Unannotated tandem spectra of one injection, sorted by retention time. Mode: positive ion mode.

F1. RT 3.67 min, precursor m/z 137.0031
strong (>30%): 96.000 95.009 86.993 104.014
medium (5-30%): 97.001 76.998 86.003 77.986 116.007 120.963 98.986 125.012 109.988 102.942 105.004 87.088
weak (<5%): 134.978 118.944 117.844 88.928

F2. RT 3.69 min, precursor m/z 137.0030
strong (>30%): 95.009 95.998 86.992 104.015
medium (5-30%): 77.988 97.002 86.004 76.996 109.988 99.005 116.006
weak (<5%): 78.999 125.012 85.990 100.991 95.109 87.987 134.979 94.977 90.952 106.998 108.010 109.008 105.012 74.972 118.995 87.927 70.049

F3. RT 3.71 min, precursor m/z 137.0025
strong (>30%): 95.010 86.992 96.000 104.014
medium (5-30%): 86.004 77.986 97.003 87.930 116.006 125.010
weak (<5%): 86.966 92.995 118.993 77.922 88.989 78.983 107.992 83.983 97.995 104.998 80.002 102.955 94.081 89.117 102.974 104.978 87.092 95.049

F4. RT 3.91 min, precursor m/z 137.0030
strong (>30%): 95.998 86.993 95.009
medium (5-30%): 77.987 104.016 86.004 108.007 99.004 102.954 87.924
weak (<5%): 97.002 116.007 84.034 87.997 90.950 120.965 125.011 76.996 89.999 94.909 95.951 89.064 99.962 104.118 94.982

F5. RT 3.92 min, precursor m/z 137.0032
strong (>30%): 95.999 86.993 77.988 104.012 95.008
medium (5-30%): 108.009 97.004 76.999 113.017 74.007 88.941 78.025 85.987 86.000 110.014 92.949 99.005 87.092 73.979
weak (<5%): 118.945 87.928

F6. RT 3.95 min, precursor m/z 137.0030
strong (>30%): 95.998 86.992 95.009 77.987
medium (5-30%): 88.000 104.017 87.927 79.019 85.997 95.085 125.011 116.003 105.001 88.934 80.996
weak (<5%): 100.876

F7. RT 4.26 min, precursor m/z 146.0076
strong (>30%): 95.010 86.003 86.991
medium (5-30%): 134.923 104.016 120.942 77.986 71.930 116.007 107.981 109.913 90.947

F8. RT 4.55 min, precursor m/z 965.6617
strong (>30%): 337.215 355.225
medium (5-30%): 338.219 651.441 356.228
weak (<5%): 652.444 339.221

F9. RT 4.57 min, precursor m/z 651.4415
strong (>30%): 337.214 355.224
medium (5-30%): 338.218 356.228 323.199
weak (<5%): 651.432 317.205 357.207 339.222

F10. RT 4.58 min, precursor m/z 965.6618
strong (>30%): 337.216 355.223
medium (5-30%): 338.212 126.056 717.160 437.227 331.093 553.353 650.407 356.229 651.432 637.361 353.261 955.411 420.053 297.040 144.010 656.896 524.220 711.338
weak (<5%): 665.370 410.209 810.409 829.008 590.057 197.080 470.245 798.661

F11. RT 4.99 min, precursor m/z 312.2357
strong (>30%): 312.233
medium (5-30%): 240.140 226.124 241.144 296.204
weak (<5%): 297.212 198.094 283.193 282.185 174.093 212.110 170.099 208.115 227.128 214.121 213.148 172.073 199.108 157.064 186.095 156.087 228.142 175.097 174.125 208.070 254.158 257.265 242.149

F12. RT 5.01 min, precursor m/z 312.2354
strong (>30%): 312.233
medium (5-30%): 240.137 226.124 241.142 296.204
weak (<5%): 283.187 297.206 298.214 254.154 169.106 282.184 228.141 198.091 170.095 190.129 212.104 262.108 215.139 152.955 133.929 88.065 132.079 171.106 167.090 142.081 193.093 200.113 94.068

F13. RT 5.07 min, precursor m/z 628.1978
strong (>30%): 225.043 355.072 299.062 223.064 371.103 285.009
medium (5-30%): 73.045 359.027 300.060 91.058 356.071 224.066 226.045 283.033 297.084 429.087 301.059 281.051 149.047 372.104 357.069 373.082 266.999 303.022 167.057 445.116 286.010 227.024

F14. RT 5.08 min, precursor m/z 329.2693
strong (>30%): 329.267
medium (5-30%): 257.173 243.157
weak (<5%): 258.176 314.242 256.167 244.165 313.233 229.140 242.149 270.174 289.035 271.192 312.225 299.217 213.879 296.214 216.129 312.172 327.078 83.885 240.890 216.110 308.837

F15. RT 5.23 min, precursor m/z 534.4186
strong (>30%): 534.418 270.280 254.285
medium (5-30%): 265.146 495.301 255.287 219.140 271.285
weak (<5%): 362.196 147.119 247.136 159.118 252.271 121.105 445.840 99.042 95.085 224.164 239.837 282.282 145.096 361.191 93.070 489.798 209.115 222.956 90.983 524.199

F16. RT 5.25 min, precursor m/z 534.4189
strong (>30%): 534.417
medium (5-30%): 254.287 270.279 265.144
weak (<5%): 255.288 99.044 121.102 271.283 252.268 338.194 336.814 219.143 93.072 247.132 163.077 495.307 310.197 253.276 269.311 131.085 334.807 426.794 85.099 490.424 143.084 105.070 516.412 201.133

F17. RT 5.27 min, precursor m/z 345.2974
strong (>30%): 345.295
medium (5-30%): 273.201 329.263
weak (<5%): 259.182 274.205 272.195 330.270 315.248 260.191 246.182 207.155 261.204 287.223 328.262 217.122 334.229 245.171 230.151 244.169 119.087 262.206 171.072 258.179 231.144 79.919

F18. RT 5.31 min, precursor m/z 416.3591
strong (>30%): 79.020 338.343 119.084
medium (5-30%): 111.118 321.320 120.088 338.287 91.058 149.134 136.083 265.104 142.124 261.267 376.338 83.074 114.096 142.161 80.938 167.037 153.056 81.011 121.101 135.117 320.328 184.166 284.817 339.352 398.237

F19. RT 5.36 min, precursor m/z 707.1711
strong (>30%): 707.172
weak (<5%): 357.071 227.041 301.059 225.043 300.077 226.048 149.043 73.045 164.093 285.014 375.098 448.102 623.183 169.052 374.101 681.897 299.060 344.971 427.215 284.053 132.988 678.084 303.060

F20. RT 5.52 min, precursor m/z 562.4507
strong (>30%): 298.311 562.448 282.316
medium (5-30%): 299.314 265.144 283.319 219.139
weak (<5%): 247.134 173.132 201.129 147.117 121.101 280.299 145.102 119.086 99.044 131.087 93.071 266.148 105.071 378.338 296.330 322.313 173.096 300.319 84.081 534.452 183.118

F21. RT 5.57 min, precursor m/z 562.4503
strong (>30%): 562.450
medium (5-30%): 282.317 298.312 265.144
weak (<5%): 283.320 99.045 338.197 147.117 219.139 280.301 201.128 121.102 105.071 296.333 93.071 299.318 247.136 322.307 95.085 145.102 378.336 173.133 229.125 534.452 159.121 544.443 518.451 133.100

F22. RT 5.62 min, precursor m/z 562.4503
strong (>30%): 562.449 282.315
medium (5-30%): 298.311 283.319 99.044 81.070
weak (<5%): 378.336 296.335 310.310 121.103 299.313 265.139 280.295 281.299 201.130 93.071 322.316 112.081 124.077 297.334 152.073 377.808 139.075 284.340 306.316 235.243 147.116 149.100

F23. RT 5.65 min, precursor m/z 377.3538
strong (>30%): 377.351
medium (5-30%): 291.246 305.266
weak (<5%): 344.287 343.283 319.282 361.058 279.244 209.087 162.994 306.259 258.185 209.119 81.067 304.247 341.257 157.061 323.233 73.026 96.917 177.896 180.874 359.277 341.931 345.238 148.086 256.886 232.156

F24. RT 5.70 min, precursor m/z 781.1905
strong (>30%): 781.193
weak (<5%): 225.044 301.061 286.017 287.010 325.211 227.037 299.069 373.104 300.068 359.067 284.818 371.096 285.016 228.044 91.056 169.055 356.075 327.169 302.091 288.996 173.057 372.091 73.045 226.066 170.037 462.211 232.975

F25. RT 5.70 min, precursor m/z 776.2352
strong (>30%): 355.072 299.061 371.100 225.045 285.009 359.028 223.064
medium (5-30%): 429.088 300.058 91.058 356.070 73.046 445.121 167.057 149.045 297.084 281.052 286.011 301.063 372.106 283.044 373.086 226.044 360.029 430.091 239.096 415.044 344.990

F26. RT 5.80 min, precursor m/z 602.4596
strong (>30%): 366.279 602.458
medium (5-30%): 367.283 300.232 228.139 230.152
weak (<5%): 464.315 368.289 324.237 178.123 186.091 242.154 301.240 323.224 465.314 326.245 231.157 324.270 175.148 81.067 133.103 380.276 283.199 312.228 176.108

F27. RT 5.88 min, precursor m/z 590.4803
strong (>30%): 326.342 590.477 310.347
medium (5-30%): 327.346 265.143 311.350 247.133
weak (<5%): 219.137 326.288 145.103 147.119 324.361 229.132 310.303 99.040 328.354 152.069 191.108 163.077 407.379 320.019 291.233 124.123 157.098 406.189 71.046 201.130 348.356

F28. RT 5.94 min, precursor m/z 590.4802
strong (>30%): 590.481
medium (5-30%): 310.351 326.340 99.045
weak (<5%): 201.128 265.144 546.484 219.138 378.377 93.073 338.190 311.349 308.332 350.342 309.339 247.137 112.077 121.100 149.099 107.082 117.068 588.449 326.282 138.056 266.144 184.885 544.476 327.340

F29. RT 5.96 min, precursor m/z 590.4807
strong (>30%): 590.482
medium (5-30%): 310.348 326.342
weak (<5%): 311.347 99.043 338.197 308.334 265.140 406.372 119.089 173.133 247.138 327.346 147.119 572.494 219.133 107.084 201.128 121.101 310.294 111.086 309.342 132.099 536.299 324.361 563.058 80.946 91.057

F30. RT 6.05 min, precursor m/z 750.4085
strong (>30%): 709.383 710.386 711.384
medium (5-30%): 693.351 694.356
weak (<5%): 695.355 333.070 712.384 147.117 331.145 387.207 487.178 269.097 388.211 653.321 631.430 637.288 654.320 219.091 287.106 655.334 677.319 471.145 709.201 521.212

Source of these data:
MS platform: Maxis II HD Bruker q-TOF
Study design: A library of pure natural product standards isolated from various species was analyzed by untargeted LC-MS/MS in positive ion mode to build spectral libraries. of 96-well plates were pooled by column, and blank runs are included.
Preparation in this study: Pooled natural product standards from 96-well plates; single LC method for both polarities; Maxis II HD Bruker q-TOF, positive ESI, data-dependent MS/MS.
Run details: run type: standard
Dataset: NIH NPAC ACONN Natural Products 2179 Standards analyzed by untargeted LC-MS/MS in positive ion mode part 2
